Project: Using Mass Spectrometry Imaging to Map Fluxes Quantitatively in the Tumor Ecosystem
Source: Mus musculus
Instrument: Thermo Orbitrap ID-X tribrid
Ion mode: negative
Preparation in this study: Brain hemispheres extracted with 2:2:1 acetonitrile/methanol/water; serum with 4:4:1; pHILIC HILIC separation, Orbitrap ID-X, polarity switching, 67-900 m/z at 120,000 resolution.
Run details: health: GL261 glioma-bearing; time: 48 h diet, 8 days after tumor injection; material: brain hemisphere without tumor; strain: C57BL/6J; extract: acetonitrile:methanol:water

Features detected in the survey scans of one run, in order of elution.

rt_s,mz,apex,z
467,188.939,2.0e3,-
467,503.992,1.9e3,-
467,94.001,1.6e3,-
469,88.040,7.8e3,-
469,157.123,6.1e3,1
469,270.812,5.3e3,-
469,256.236,5.1e3,-
469,144.975,5.0e3,-
469,77.970,3.8e3,-
469,313.931,3.1e3,-
469,258.904,1.8e3,-
469,541.087,1.7e3,-
469,336.872,1.6e3,-
471,402.995,8.0e3,-
471,118.998,7.9e3,-
471,75.962,7.8e3,-
471,196.939,6.0e3,-
471,232.925,4.2e3,-
471,99.020,3.8e3,-
471,90.971,3.6e3,-
471,173.957,3.4e3,-
471,265.020,3.4e3,-
471,142.051,2.5e3,-
471,176.929,1.8e3,-
471,120.002,1.8e3,-
471,162.960,1.8e3,-
471,237.950,1.7e3,-
471,146.046,1.7e3,-
471,102.020,1.6e3,-
473,143.916,5.7e3,-
473,117.929,4.8e3,-
473,155.947,2.6e3,-
473,115.040,2.2e3,-
475,112.051,1.9e4,-
475,283.115,1.0e4,-
475,282.112,9.3e3,-
475,259.018,9.2e3,-
475,280.105,8.8e3,-
475,92.022,6.7e3,-
475,173.009,5.4e3,-
475,272.883,5.1e3,-
475,279.102,4.1e3,-
475,356.999,2.9e3,-
475,278.099,2.7e3,-
475,259.017,2.5e3,-
475,262.033,2.1e3,-
475,378.981,1.9e3,-
477,156.946,2.5e4,-
477,283.264,1.6e4,-
477,284.119,9.2e3,-
477,241.060,8.1e3,-
477,281.004,7.8e3,-
477,209.030,7.5e3,1
477,154.062,6.1e3,-
477,144.975,6.1e3,-
477,260.026,6.0e3,-
477,281.109,5.9e3,-
477,87.009,5.8e3,-
477,285.122,5.6e3,-
477,337.000,5.3e3,-
477,156.944,4.0e3,-
477,279.036,3.9e3,-
477,107.934,3.5e3,-
477,148.040,3.0e3,-
477,180.952,2.7e3,-
477,165.040,2.6e3,-
477,78.967,2.5e3,-
477,124.040,2.4e3,-
477,96.985,2.3e3,-
477,202.079,1.7e3,-
477,127.015,1.7e3,-
477,414.977,1.7e3,-
479,93.001,3.2e4,-
479,511.006,2.5e4,1
479,235.954,2.4e4,-
479,128.035,1.5e4,-
479,293.176,9.8e3,1
479,527.958,9.2e3,1
479,187.995,8.5e3,-
479,527.971,8.0e3,-
479,510.002,6.8e3,-
479,184.985,6.6e3,-
479,237.125,5.9e3,1
479,508.998,5.5e3,-
479,426.022,5.4e3,-
479,93.019,5.0e3,-
479,178.051,5.0e3,-
479,121.041,4.2e3,-
479,263.476,3.4e3,-
479,532.975,3.2e3,-
479,532.988,3.0e3,-
479,252.491,3.0e3,-
479,253.218,2.2e3,-
479,625.947,2.2e3,-
479,336.898,2.0e3,-
479,143.108,1.9e3,-
479,204.913,1.7e3,-
479,281.052,1.6e3,-
481,255.233,3.2e4,-
481,76.969,1.6e4,-
481,100.986,1.0e4,-
481,96.969,8.8e3,-
481,134.047,7.6e3,-
481,88.987,6.7e3,-
481,166.957,5.7e3,-
481,90.971,3.9e3,-
481,125.900,3.4e3,-
481,122.967,3.4e3,-
481,172.956,3.2e3,-
481,188.939,3.1e3,-
481,747.085,3.1e3,-
481,742.067,2.9e3,-
481,265.973,2.9e3,-
481,116.959,2.5e3,-
481,162.960,2.4e3,-
481,228.932,2.2e3,-
481,224.916,2.2e3,-
481,198.954,2.2e3,-
481,304.079,2.1e3,-
481,262.963,1.9e3,-
481,235.950,1.8e3,-
481,199.170,1.8e3,-
481,276.932,1.8e3,-
481,129.056,1.7e3,-
483,236.024,8.7e3,-
483,138.970,7.2e3,-
483,105.936,6.9e3,-
483,173.009,6.0e3,-
483,117.929,6.0e3,-
483,195.906,5.5e3,-
483,247.057,4.1e3,-
483,87.003,2.9e3,-
483,160.949,2.9e3,-
483,203.104,2.6e3,-
483,113.036,2.1e3,-
483,93.009,2.1e3,-
483,234.932,2.0e3,-
483,239.140,1.9e3,-
483,171.139,1.9e3,-
483,100.040,1.7e3,-
483,87.045,1.6e3,-
485,187.996,3.3e4,-
485,99.926,1.6e4,-
485,189.004,6.2e3,-
485,91.040,3.4e3,-
485,93.035,1.7e3,-
487,310.107,3.3e4,-
487,314.120,3.1e4,-
487,307.097,2.9e4,-
487,309.104,2.4e4,-
487,306.093,2.1e4,-
487,112.052,1.9e4,-
487,294.103,1.5e4,-
487,290.090,1.5e4,-
487,293.100,1.3e4,-
487,292.096,1.0e4,-
487,179.029,9.8e3,-
487,289.086,9.5e3,-
487,79.957,8.7e3,-
487,291.093,7.6e3,-
487,288.083,7.5e3,-
487,177.022,7.4e3,-
487,151.038,4.0e3,-
487,77.970,3.6e3,-
487,129.019,3.2e3,-
487,156.055,3.0e3,-
487,333.092,2.8e3,-
487,154.550,2.7e3,-
487,330.082,2.7e3,-
487,325.065,2.6e3,-
487,162.982,2.4e3,-
487,153.045,2.2e3,-
487,331.086,2.1e3,-
487,335.099,2.0e3,-
487,499.110,2.0e3,-
487,116.959,2.0e3,-
488,262.953,2.7e4,-
488,285.073,1.8e4,1
488,178.026,1.1e4,-
488,295.106,1.0e4,-
488,296.110,7.6e3,-
488,123.902,7.5e3,-
488,155.553,4.9e3,-
488,229.952,3.6e3,-
488,175.016,3.6e3,-
488,288.950,3.3e3,-
488,96.009,2.9e3,-
488,209.978,2.8e3,-
488,155.051,2.8e3,-
488,210.972,2.7e3,-
488,263.953,2.6e3,-
488,226.942,2.4e3,-
488,171.910,2.0e3,-
488,497.105,2.0e3,-
488,156.556,1.9e3,-
488,206.968,1.8e3,-
488,133.033,1.8e3,-
488,402.011,1.8e3,-
488,134.036,1.7e3,-
488,336.102,1.6e3,-
490,184.986,2.2e4,1
490,295.067,1.7e4,-
490,196.938,1.3e4,-
490,179.029,1.2e4,-
490,96.959,7.0e3,-
490,92.034,6.4e3,-
490,618.169,5.5e3,-
490,619.171,5.0e3,-
490,277.991,5.0e3,-
490,621.176,4.7e3,1
490,620.175,4.6e3,-
490,118.942,4.0e3,-
490,256.906,3.2e3,-
490,615.158,3.1e3,-
490,623.185,3.0e3,-
490,249.062,3.0e3,-
490,148.040,2.9e3,-
490,265.057,2.9e3,-
490,74.025,2.8e3,-
490,614.155,2.6e3,-
490,186.965,2.4e3,-
490,116.035,2.3e3,-
490,308.580,1.9e3,-
490,310.086,1.7e3,-
492,156.943,8.2e3,-
492,252.934,7.1e3,-
492,98.956,4.6e3,-
492,621.180,4.5e3,-
492,270.926,4.1e3,-
492,312.901,4.0e3,-
492,274.981,3.6e3,-
492,406.068,3.6e3,-
492,616.163,3.0e3,-
492,87.003,2.9e3,-
492,289.068,2.7e3,-
492,234.919,2.2e3,-
492,307.577,1.9e3,-
492,294.906,1.8e3,-
492,588.075,1.8e3,-
492,309.082,1.6e3,-
492,264.951,1.6e3,-
492,407.070,1.6e3,-
494,176.961,6.1e3,-
494,401.052,4.6e3,-
494,410.082,3.8e3,-
494,409.078,3.5e3,-
494,411.085,3.3e3,-
494,363.960,3.2e3,-
494,408.075,2.9e3,-
494,360.949,2.1e3,-
494,261.073,2.0e3,-
494,412.088,1.8e3,-
494,404.062,1.8e3,-
496,79.957,2.2e4,-
496,285.963,9.4e3,-
496,174.952,9.1e3,-
496,282.953,6.5e3,-
496,194.937,4.0e3,-
496,314.881,3.0e3,-
496,97.959,2.9e3,-
496,265.020,2.3e3,-
498,196.923,1.3e4,-
498,138.935,8.3e3,-
498,374.867,4.3e3,-
498,174.949,4.0e3,-
498,98.964,3.8e3,-
498,156.940,3.3e3,-
500,175.960,1.2e4,-
500,272.920,1.1e4,-
500,191.019,1.0e4,-
500,86.974,7.1e3,1
500,702.852,6.2e3,-
500,123.902,4.8e3,-
500,448.889,4.4e3,-
500,626.843,3.2e3,-
500,93.009,1.9e3,-
500,187.025,1.7e3,-
502,214.937,3.3e4,-
502,267.953,1.1e4,-
502,264.943,6.8e3,-
502,176.926,3.7e3,-
502,350.907,3.4e3,-
502,102.056,2.4e3,-
502,363.960,1.9e3,-
504,94.990,2.5e4,-
504,169.985,9.5e3,-
504,342.939,6.9e3,-
504,166.975,6.3e3,-
504,173.495,5.7e3,-
504,549.846,3.2e3,1
504,75.009,2.6e3,-
504,527.891,2.2e3,-
504,254.923,2.1e3,-
504,91.040,2.0e3,-
504,203.020,1.9e3,-
504,374.877,1.8e3,-
506,91.021,1.4e4,-
506,550.826,3.8e3,1
506,94.989,2.6e3,-
506,99.926,2.2e3,-
506,666.860,2.1e3,-
508,126.905,9.9e3,-
508,726.788,5.6e3,1
508,106.965,4.5e3,-
508,702.842,3.2e3,-
508,724.823,2.9e3,-
508,200.953,2.8e3,-
508,637.833,1.9e3,-
508,403.832,1.7e3,-
510,350.911,1.0e4,-
510,192.023,6.2e3,-
510,105.936,4.0e3,-
510,115.022,3.4e3,-
510,637.826,2.4e3,-
510,205.036,2.4e3,-
510,281.038,1.9e3,-
510,527.885,1.9e3,-
510,538.860,1.8e3,-
510,461.864,1.8e3,-
511,116.026,5.9e3,-
511,162.982,2.2e3,-
513,75.009,3.5e3,-
513,102.056,3.3e3,-
513,350.907,2.8e3,-
515,192.023,3.0e4,1
515,115.022,1.4e4,-
515,138.936,1.4e4,-
515,726.798,9.7e3,-
515,372.890,9.6e3,-
515,447.035,9.2e3,-
515,92.022,6.6e3,-
515,157.123,6.0e3,-
515,617.984,5.9e3,-
515,123.902,5.8e3,-
515,414.858,4.8e3,-
515,90.971,4.2e3,-
515,91.031,4.1e3,-
515,74.991,3.8e3,-
515,144.975,3.6e3,-
515,148.040,3.5e3,-
515,196.926,3.4e3,-
515,724.834,3.4e3,-
515,370.997,3.2e3,-
515,173.009,3.0e3,-
515,372.000,2.9e3,-
515,90.019,2.9e3,-
515,626.836,2.8e3,-
515,158.925,2.7e3,-
515,116.072,2.7e3,-
515,714.823,2.5e3,-
515,84.009,2.3e3,-
515,461.868,2.3e3,-
515,77.970,2.2e3,-
515,450.876,2.1e3,-
515,107.934,2.1e3,-
515,202.079,2.1e3,-
515,528.886,2.0e3,-
515,625.854,1.8e3,-
515,446.030,1.8e3,-
515,648.821,1.8e3,-
515,448.899,1.8e3,-
515,89.016,1.8e3,-
515,358.907,1.7e3,-
515,793.944,1.7e3,-
515,655.868,1.6e3,-
515,174.944,1.6e3,-
517,93.001,2.8e4,-
517,548.868,1.6e4,-
517,116.026,1.6e4,-
517,126.905,1.3e4,-
517,173.496,9.2e3,-
517,114.019,8.9e3,-
517,95.980,8.7e3,-
517,195.029,8.4e3,1
517,550.832,7.7e3,-
517,88.040,6.9e3,-
517,352.925,6.6e3,-
517,351.924,6.1e3,-
517,113.016,5.3e3,-
517,93.019,4.5e3,-
517,75.962,4.1e3,-
517,99.926,4.0e3,-
517,111.009,3.9e3,-
517,200.953,3.9e3,-
517,610.093,3.8e3,-
517,374.879,3.8e3,-
517,80.963,3.6e3,-
517,548.853,3.3e3,-
517,96.009,3.3e3,-
517,87.004,2.9e3,-
517,528.892,2.9e3,-
517,373.004,2.8e3,-
517,91.040,2.7e3,-
517,256.947,2.7e3,-
517,242.932,2.5e3,-
517,220.505,2.5e3,-
517,112.012,2.5e3,-
517,584.940,2.2e3,-
517,89.043,2.2e3,-
517,748.779,2.1e3,-
